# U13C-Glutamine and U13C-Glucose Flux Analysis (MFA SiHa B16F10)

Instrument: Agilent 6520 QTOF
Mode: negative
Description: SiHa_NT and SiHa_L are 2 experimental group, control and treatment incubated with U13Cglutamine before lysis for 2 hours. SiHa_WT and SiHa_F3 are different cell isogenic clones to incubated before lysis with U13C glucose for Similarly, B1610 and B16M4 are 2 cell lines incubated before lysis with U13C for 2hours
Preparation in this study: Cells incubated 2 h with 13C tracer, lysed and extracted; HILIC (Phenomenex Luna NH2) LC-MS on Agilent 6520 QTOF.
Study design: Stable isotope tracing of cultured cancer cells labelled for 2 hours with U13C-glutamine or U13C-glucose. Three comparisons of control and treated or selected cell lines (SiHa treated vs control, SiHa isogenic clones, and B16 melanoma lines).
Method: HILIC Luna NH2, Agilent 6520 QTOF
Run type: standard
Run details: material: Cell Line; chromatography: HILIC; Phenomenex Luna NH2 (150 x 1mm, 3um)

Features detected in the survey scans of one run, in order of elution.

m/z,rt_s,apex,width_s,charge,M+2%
334.864,988,8.4e2,16,-,-
160.963,989,1.1e3,23,-,-
374.996,989,9.2e2,19,-,-
368.014,990,9.7e2,8,-,-
290.949,991,1.0e3,14,-,-
422.963,992,1.4e3,22,-,-
330.986,992,1.1e3,23,-,-
196.906,992,1.1e3,6,-,-
168.990,992,9.7e2,21,-,-
540.935,992,8.1e2,8,-,-
452.973,993,1.5e3,19,-,-
365.929,993,1.3e3,17,-,-
271.097,993,1.2e3,37,-,-
440.876,993,1.0e3,10,-,-
344.986,993,8.5e2,24,-,-
435.280,994,1.0e3,23,-,-
390.250,994,9.3e2,15,-,-
474.937,996,1.1e3,8,-,-
88.988,996,9.7e2,24,-,-
274.886,997,1.4e3,12,-,-
340.942,997,1.1e3,6,-,-
439.111,997,9.5e2,26,-,-
192.071,997,9.1e2,8,-,-
570.930,997,8.9e2,12,-,-
418.921,997,8.2e2,7,-,-
522.956,998,1.7e3,10,-,-
510.964,998,1.0e3,13,-,-
177.040,998,1.0e3,11,-,-
416.976,998,9.9e2,17,-,-
211.077,999,9.2e2,53,-,-
361.186,999,8.0e2,11,-,-
141.015,1000,1.5e3,26,-,-
424.031,1000,1.5e3,18,-,-
177.036,1000,1.1e3,12,-,-
493.313,1000,7.8e2,20,-,-
210.930,1001,1.7e3,13,-,-
283.263,1001,1.7e3,6,-,-
416.968,1001,1.1e3,7,-,-
233.045,1001,1.0e3,18,-,-
134.969,1001,9.3e2,9,-,-
489.291,1001,9.2e2,26,-,-
463.282,1001,8.7e2,24,-,-
217.098,1001,7.4e2,8,-,-
579.989,1002,9.3e2,17,-,-
502.010,1003,1.7e3,18,-,-
475.301,1003,1.6e3,26,-,-
192.069,1003,1.1e3,40,-,-
390.830,1003,9.7e2,17,-,-
386.030,1003,9.1e2,21,-,-
314.858,1003,8.0e2,13,-,-
208.070,1004,1.2e3,20,-,-
176.925,1004,1.1e3,11,-,-
607.377,1004,1.0e3,29,-,-
143.107,1004,9.6e2,167,-,-
340.926,1004,8.0e2,6,-,-
587.307,1006,1.3e3,20,-,-
320.849,1006,9.1e2,8,-,-
457.828,1006,8.6e2,14,-,-
138.938,1006,8.2e2,7,-,-
312.852,1007,1.4e3,15,-,-
316.850,1007,1.3e3,19,-,-
160.892,1008,1.3e3,16,-,-
239.870,1008,1.2e3,16,-,-
312.898,1008,1.1e3,11,-,-
437.969,1008,8.8e2,43,-,-
517.850,1008,7.5e2,24,-,-
315.846,1009,1.5e3,18,-,-
271.098,1009,1.2e3,16,-,-
435.280,1009,1.1e3,44,-,-
405.154,1009,1.0e3,18,-,-
253.019,1009,8.7e2,14,-,-
536.803,1009,8.7e2,13,-,-
235.111,1009,8.4e2,36,-,-
156.893,1009,8.0e2,18,-,-
461.290,1010,1.5e3,165,-,-
601.322,1010,1.5e3,22,-,-
233.046,1010,1.3e3,17,-,-
316.846,1010,1.3e3,19,-,-
162.893,1010,1.1e3,15,-,-
536.810,1010,1.1e3,16,-,-
236.869,1010,9.2e2,16,-,-
371.867,1010,8.0e2,14,-,-
247.050,1010,7.3e2,29,-,-
98.952,1011,1.1e3,15,-,-
173.078,1011,8.4e2,11,-,-
242.872,1012,1.2e3,16,-,-
195.035,1013,1.8e3,18,-,-
234.872,1013,1.5e3,15,-,-
314.854,1013,8.4e2,8,-,-
438.966,1013,7.7e2,37,-,-
288.943,1014,1.3e3,8,-,-
315.850,1014,1.3e3,9,-,-
317.851,1014,1.2e3,18,-,-
699.389,1014,8.1e2,62,-,-
259.919,1014,7.8e2,70,-,-
304.169,1015,9.9e2,76,-,-
198.952,1015,9.5e2,17,-,-
263.102,1015,9.1e2,8,-,-
347.211,1015,8.3e2,19,-,-
260.023,1015,7.3e2,9,-,-
